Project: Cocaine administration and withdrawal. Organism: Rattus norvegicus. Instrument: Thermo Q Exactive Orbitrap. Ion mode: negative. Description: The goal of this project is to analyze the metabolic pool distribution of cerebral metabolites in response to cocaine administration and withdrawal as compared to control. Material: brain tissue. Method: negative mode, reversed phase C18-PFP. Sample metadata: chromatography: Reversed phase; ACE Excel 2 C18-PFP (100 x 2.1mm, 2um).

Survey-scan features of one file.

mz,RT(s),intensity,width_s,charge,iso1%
265.1,132,6.7e3,2,-,-
420.2,132,2.6e4,2,1,23
679.4,132,6.9e3,4,-,-
288.1,132,2.4e4,2,1,16
276.1,132,5.5e3,1,-,-
654.0,133,2.1e4,2,1,48
297.2,133,1.2e4,2,-,-
218.1,133,8.6e3,2,-,-
712.4,133,1.5e4,3,-,-
378.2,133,9.5e3,3,-,-
454.2,133,6.0e3,3,-,-
772.6,134,1.2e4,2,-,-
551.2,134,1.0e4,2,-,-
461.2,134,9.9e3,2,1,44
227.1,134,7.9e3,3,-,-
584.3,134,7.8e3,4,-,-
815.2,134,6.3e3,3,-,-
771.1,134,5.3e3,4,-,-
458.1,134,3.1e4,2,1,20
729.9,134,7.0e3,2,-,-
373.1,135,2.6e4,2,1,22
866.4,135,2.2e4,2,1,43
607.3,135,1.2e4,2,-,-
606.0,135,9.4e3,2,-,-
717.0,135,6.0e3,4,-,-
951.1,135,5.7e3,5,-,-
608.1,135,1.9e4,2,-,-
367.1,135,1.6e4,2,-,-
709.4,135,5.5e3,3,-,-
271.1,136,1.1e4,2,-,-
455.1,136,9.3e3,2,1,32
326.2,136,7.0e3,2,-,-
641.1,136,6.8e3,4,-,-
521.2,136,6.6e3,4,-,-
646.2,136,6.2e3,2,-,-
282.2,136,3.6e4,2,1,23
411.2,136,9.6e3,2,-,-
192.1,136,8.3e3,4,-,-
285.1,136,6.9e3,2,-,-
352.3,136,6.6e3,2,-,-
140.6,136,5.3e3,2,-,-
784.2,137,3.4e4,2,1,28
806.1,137,8.6e3,2,1,45
721.4,137,6.6e3,2,1,35
473.2,137,6.1e3,20,-,-
311.2,137,1.5e4,2,-,-
516.2,137,8.5e3,2,1,48
397.3,137,7.2e3,2,-,-
255.3,138,1.7e4,6,-,-
389.0,138,1.7e4,2,1,31
384.2,138,8.8e3,2,1,32
332.2,138,8.7e3,2,-,-
866.3,138,1.4e4,3,-,-
831.1,138,1.3e4,3,-,-
328.2,139,9.9e3,2,-,-
932.2,139,8.8e3,2,1,49
287.0,139,8.2e3,3,-,-
511.1,139,7.6e3,2,1,33
329.2,139,6.7e3,3,-,-
550.3,139,5.9e3,3,-,-
299.1,139,1.8e4,2,-,-
358.1,139,1.0e4,2,-,-
506.2,139,5.5e3,2,-,-
233.1,140,1.3e4,2,-,-
608.3,140,1.1e4,2,1,45
376.2,140,8.0e3,2,1,30
616.4,140,6.0e3,5,-,-
696.4,140,5.6e3,3,-,-
258.1,140,2.7e4,2,1,15
418.3,140,9.7e3,2,1,28
417.4,140,9.0e3,2,-,-
244.1,140,7.1e3,4,-,-
388.2,140,5.6e3,2,-,-
477.2,141,2.5e4,2,1,36
373.1,141,2.7e4,3,-,-
666.2,141,7.0e3,3,1,61
395.2,141,5.8e3,4,-,-
248.0,142,2.9e4,2,-,-
963.5,142,1.0e4,3,-,-
972.6,142,6.4e3,3,-,-
971.3,142,6.1e3,5,-,-
204.1,142,5.4e3,2,-,-
668.1,142,2.3e4,2,-,-
272.1,142,1.7e4,2,1,12
394.1,142,9.9e3,2,-,-
468.2,142,7.0e3,5,-,-
310.2,142,6.2e3,2,-,-
330.2,142,5.8e3,2,-,-
325.1,143,1.2e4,2,-,-
706.8,143,9.0e3,2,-,-
178.1,143,6.8e3,3,-,-
411.2,143,5.9e3,4,-,-
267.1,143,2.5e4,2,1,23
354.2,143,2.4e4,2,1,18
445.2,143,1.5e4,2,1,35
648.2,143,1.1e4,2,1,41
706.3,143,1.0e4,3,-,-
383.2,143,9.0e3,2,-,-
572.2,143,7.7e3,3,-,-
249.1,143,7.4e3,3,-,-
222.1,143,6.1e3,3,-,-
444.1,144,2.8e4,2,-,-
326.1,144,1.7e4,3,-,-
458.2,144,1.3e4,2,1,35
852.2,144,2.6e4,2,1,50
874.2,144,8.9e3,2,1,60
368.1,144,5.5e3,1,1,38
370.2,145,7.9e3,2,-,-
284.2,145,7.2e3,2,-,-
322.1,145,3.1e4,2,1,20
260.1,145,2.7e4,2,-,-
373.1,146,1.5e4,2,-,-
471.1,146,8.3e3,3,-,-
314.2,146,6.2e3,2,-,-
327.1,146,5.5e3,3,-,-
224.1,146,1.8e4,2,-,-
288.1,146,1.1e4,2,-,-
802.1,146,8.3e3,3,1,62
431.2,146,7.1e3,2,1,41
192.1,146,7.1e3,2,-,-
774.2,146,5.9e3,1,1,62
580.1,147,2.2e4,2,1,30
261.1,147,1.7e4,2,1,18
387.2,147,6.0e3,8,-,-
275.1,147,2.6e4,2,-,-
506.1,147,6.6e3,3,-,-
697.9,147,5.8e3,2,-,-
227.2,148,1.5e4,3,-,-
457.1,148,1.1e4,2,-,-
549.2,148,1.1e4,2,-,-
576.2,148,2.2e4,2,1,34
468.2,148,6.6e3,2,-,-
446.1,148,3.6e4,2,1,22
297.1,148,5.3e3,2,-,-
931.7,149,2.2e4,3,1,40
690.2,149,1.4e4,3,1,48
410.2,149,1.0e4,2,-,-
273.1,150,9.6e3,3,1,27
942.6,150,6.7e3,3,-,-
402.2,150,5.6e3,3,-,-
363.2,150,5.6e3,2,-,-
351.0,150,2.0e4,2,1,25
245.1,150,1.1e4,2,-,-
450.3,150,6.6e3,3,-,-
515.1,151,8.7e3,3,-,-
502.3,151,8.2e3,2,1,46
264.1,151,5.8e3,2,-,-
126.1,151,1.6e4,2,-,-
279.1,151,7.8e3,3,-,-
472.2,151,6.9e3,2,-,-
284.2,151,6.7e3,3,-,-
976.3,152,6.2e3,2,-,-
221.1,152,2.4e4,2,1,16
144.1,152,1.5e4,2,-,-
549.2,152,7.4e3,3,-,-
214.1,152,6.5e3,3,-,-
543.2,153,1.2e4,3,1,43
576.2,154,1.9e4,4,-,-
388.2,154,8.3e3,3,-,-
427.2,154,6.8e3,6,-,-
429.2,154,5.6e3,3,-,-
389.2,154,3.5e4,2,-,-
220.2,154,6.1e3,2,-,-
743.4,154,5.9e3,3,-,-
698.5,154,5.3e3,4,-,-
259.1,155,1.1e4,2,-,-
215.1,155,1.0e4,3,1,22
265.2,155,8.6e3,2,-,-
302.2,155,7.4e3,2,1,28
385.2,155,6.7e3,2,-,-
796.1,155,5.6e3,2,-,-
486.2,155,2.2e4,2,-,-
657.4,155,1.4e4,2,-,-
478.2,156,1.4e4,4,-,-
851.3,156,7.8e3,3,1,65
973.2,156,6.0e3,4,-,-
436.2,156,1.7e4,3,-,-
829.1,156,1.4e4,2,1,46
279.3,156,9.9e3,3,-,-
577.3,156,8.2e3,4,-,-
281.3,156,8.2e3,3,-,-
512.1,156,6.0e3,3,-,-
454.1,156,5.9e3,4,-,-
578.3,156,5.2e3,2,-,-
271.2,156,2.1e4,2,-,-
353.2,156,1.4e4,2,1,25
804.1,157,2.0e4,3,1,44
288.2,157,8.2e3,2,-,-
429.1,157,8.0e3,4,-,-
826.1,157,7.5e3,4,-,-
409.3,157,7.2e3,2,-,-
822.9,157,6.6e3,4,1,61
123.1,157,6.5e3,2,-,-
795.9,158,2.8e4,2,1,36
803.2,158,2.5e4,1,-,-
795.1,158,1.2e4,2,-,-
487.0,158,8.9e3,2,-,-
800.4,158,8.7e3,2,-,-
411.1,158,2.8e4,3,1,21
803.9,158,1.1e4,3,1,77
501.2,159,6.9e3,3,-,-
381.2,160,8.8e3,2,-,-
576.2,160,1.3e4,2,-,-
819.5,160,8.3e3,3,1,45
342.2,160,5.5e3,3,-,-
387.1,161,1.8e4,2,-,-
229.2,161,6.4e3,3,-,-
271.2,161,1.3e4,2,1,16
485.2,161,6.3e3,2,-,-
672.3,161,6.2e3,2,1,49
486.1,162,1.2e4,2,-,-
352.1,162,7.2e3,3,-,-
571.3,162,3.4e4,2,1,28
373.2,162,1.2e4,2,1,33
471.3,162,1.1e4,2,-,-
472.3,162,6.2e3,3,-,-
870.4,162,5.9e3,5,1,79
424.2,163,2.9e4,7,-,-
916.9,163,1.0e4,5,1,44
522.2,163,8.6e3,2,1,48
785.0,163,7.9e3,2,-,-
468.3,163,6.1e3,2,-,-
502.1,163,5.6e3,2,-,-
222.7,163,3.3e4,2,1,10
860.9,163,1.5e4,2,1,72
860.2,163,9.6e3,4,-,-
883.0,163,7.2e3,4,1,48
948.8,163,5.6e3,4,-,-
814.9,163,3.4e4,1,1,43
436.2,163,3.2e4,4,1,32
853.2,163,1.7e4,2,1,24
338.2,163,1.2e4,7,-,-
851.1,164,3.6e4,3,1,54
601.8,164,3.4e4,2,1,25
206.6,164,2.3e4,2,-,-
355.2,164,2.1e4,3,1,39
873.0,164,1.1e4,2,1,57
309.2,164,1.1e4,2,1,20
304.1,164,6.5e3,3,-,-
511.9,164,1.1e4,4,1,29
87.0,164,7.9e3,27,-,-
399.4,164,6.8e3,8,-,-
624.2,164,6.0e3,2,-,-
242.2,165,2.5e4,2,1,18
425.2,165,1.0e4,8,-,-
334.2,165,7.0e3,3,-,-
935.1,165,5.7e3,2,-,-
207.2,165,5.3e3,5,-,-
378.1,165,2.9e4,3,-,-
380.2,165,2.2e4,2,1,30
423.1,165,1.4e4,8,-,-
230.2,165,1.2e4,2,1,24
229.1,165,1.2e4,2,-,-
837.3,165,9.4e3,5,1,72
467.3,165,8.7e3,2,-,-
859.2,166,7.9e3,6,-,-
801.1,166,6.7e3,4,-,-
241.1,166,1.2e4,2,-,-
359.2,166,8.4e3,2,-,-
145.0,167,5.9e3,7,-,-
556.2,167,5.3e3,3,-,-
911.4,167,2.2e4,2,1,46
388.1,167,1.1e4,2,-,-
305.1,167,8.4e3,2,-,-
323.2,167,6.3e3,2,-,-
377.3,167,5.4e3,5,-,-
370.2,168,8.1e3,2,-,-
389.2,168,7.5e3,3,1,25
410.3,168,1.7e4,2,1,32
265.1,169,2.9e4,2,1,14
263.2,169,2.6e4,2,1,21
379.2,169,1.7e4,2,-,-
359.2,170,8.1e3,4,-,-
653.1,170,7.1e3,2,-,-
642.1,171,3.7e4,2,-,-
515.4,171,1.1e4,2,-,-
525.2,171,6.1e3,3,-,-
430.2,171,5.7e3,6,-,-
206.0,171,1.3e4,2,-,-
794.0,171,6.3e3,2,-,-
465.2,172,3.8e4,2,1,32
350.1,172,2.0e4,2,1,26
699.3,172,1.5e4,2,1,65
518.1,172,5.9e3,5,-,-
538.6,172,5.5e3,4,-,-
340.3,172,1.9e4,2,1,37
898.0,172,1.5e4,2,-,-
495.1,172,1.2e4,2,1,42
318.2,172,1.1e4,4,-,-
329.4,172,1.1e4,3,-,-
267.2,172,8.7e3,2,1,27
282.1,172,7.8e3,4,-,-
238.1,172,7.2e3,2,-,-
240.1,172,7.2e3,4,-,-
354.2,172,6.8e3,4,-,-
549.9,172,5.6e3,3,-,-
922.8,172,5.5e3,3,-,-
823.9,173,2.2e4,4,1,65
388.2,173,1.7e4,2,1,34
839.0,173,1.6e4,3,-,-
858.6,173,1.5e4,3,-,-
862.9,173,1.2e4,2,-,-
318.3,173,9.5e3,2,-,-
296.1,173,8.3e3,3,-,-
786.3,173,7.3e3,5,-,-
528.3,173,7.1e3,3,-,-
469.2,173,6.5e3,3,-,-
442.2,173,6.5e3,4,-,-
301.1,173,6.3e3,1,-,-
499.1,173,6.1e3,2,-,-
637.4,173,6.0e3,4,-,-
542.2,173,5.7e3,3,-,-
814.8,173,5.3e3,3,-,-
416.2,173,5.3e3,3,-,-
422.2,173,3.5e4,3,-,-
639.9,173,2.6e4,3,1,29
748.8,173,2.3e4,2,1,42
622.2,173,2.3e4,3,1,53
332.1,173,2.2e4,2,-,-
750.8,173,1.6e4,2,1,58
843.0,173,1.1e4,2,1,76
694.1,173,9.7e3,4,-,-
863.2,173,9.0e3,3,1,72
957.9,173,8.9e3,5,-,-
930.2,173,8.6e3,2,-,-
407.1,173,8.3e3,2,-,-
881.5,173,8.0e3,2,1,72
343.2,173,8.0e3,5,-,-
894.3,173,7.4e3,6,-,-
655.1,173,7.1e3,4,-,-
663.2,173,6.7e3,4,-,-
734.9,173,6.4e3,6,-,-
657.2,173,6.3e3,3,-,-
965.2,173,5.9e3,2,-,-
434.4,173,5.8e3,2,-,-
569.4,173,5.6e3,3,1,42
506.5,173,5.6e3,4,-,-
672.4,173,5.3e3,5,-,-
181.1,173,2.9e4,2,1,15
474.3,173,2.4e4,3,1,21
841.0,173,2.2e4,2,1,54
640.2,173,2.0e4,3,1,37
328.3,173,1.8e4,2,-,-
509.4,173,1.8e4,2,1,36
243.8,173,1.2e4,2,-,-
638.2,173,1.1e4,3,-,-
643.0,173,1.1e4,3,-,-
857.0,173,1.1e4,3,1,72
851.1,173,1.1e4,4,1,43
658.1,173,1.0e4,2,1,48
635.3,173,1.0e4,3,1,66
586.9,173,1.0e4,2,1,49
639.3,173,9.5e3,4,-,-
644.0,173,9.3e3,3,1,52
457.1,173,9.0e3,2,-,-
963.6,173,8.4e3,3,-,-
894.9,173,7.9e3,4,-,-
387.2,173,7.8e3,4,-,-
660.1,173,7.3e3,4,-,-
435.2,173,7.1e3,4,-,-
342.4,173,7.0e3,3,-,-
730.3,173,6.9e3,3,-,-
914.1,173,6.4e3,4,-,-
649.1,173,6.2e3,3,-,-
589.0,173,6.2e3,2,-,-
794.9,173,5.9e3,4,-,-
984.0,173,5.9e3,3,-,-
907.3,173,5.7e3,3,-,-
849.2,173,5.5e3,5,-,-
943.9,173,5.4e3,7,1,89
913.0,173,5.4e3,6,-,-
423.2,174,1.9e4,4,-,-
258.2,174,1.7e4,2,-,-
456.2,174,1.5e4,5,-,-
540.3,174,1.5e4,3,1,50
183.1,174,1.2e4,3,-,-
839.9,174,1.1e4,2,-,-
438.2,174,1.1e4,2,-,-
437.1,174,1.0e4,2,-,-
373.2,174,9.7e3,3,-,-
717.9,174,9.2e3,2,-,-
847.8,174,9.0e3,2,-,-
652.1,174,8.7e3,3,-,-
830.0,174,8.1e3,2,-,-
940.1,174,7.6e3,1,-,-
993.7,174,7.6e3,3,1,70
849.8,174,7.2e3,3,-,-
633.3,174,6.4e3,3,-,-
942.1,174,6.4e3,2,-,-
547.5,174,6.2e3,3,-,-
656.2,174,6.2e3,2,-,-
178.2,174,6.1e3,2,-,-
355.2,174,5.8e3,4,-,-
952.9,174,5.8e3,3,-,-
299.2,174,5.7e3,3,-,-
557.6,174,5.6e3,3,-,-
395.2,174,5.5e3,6,-,-
716.2,174,5.5e3,5,-,-
313.1,174,5.4e3,3,-,-
581.1,174,2.3e4,2,1,30
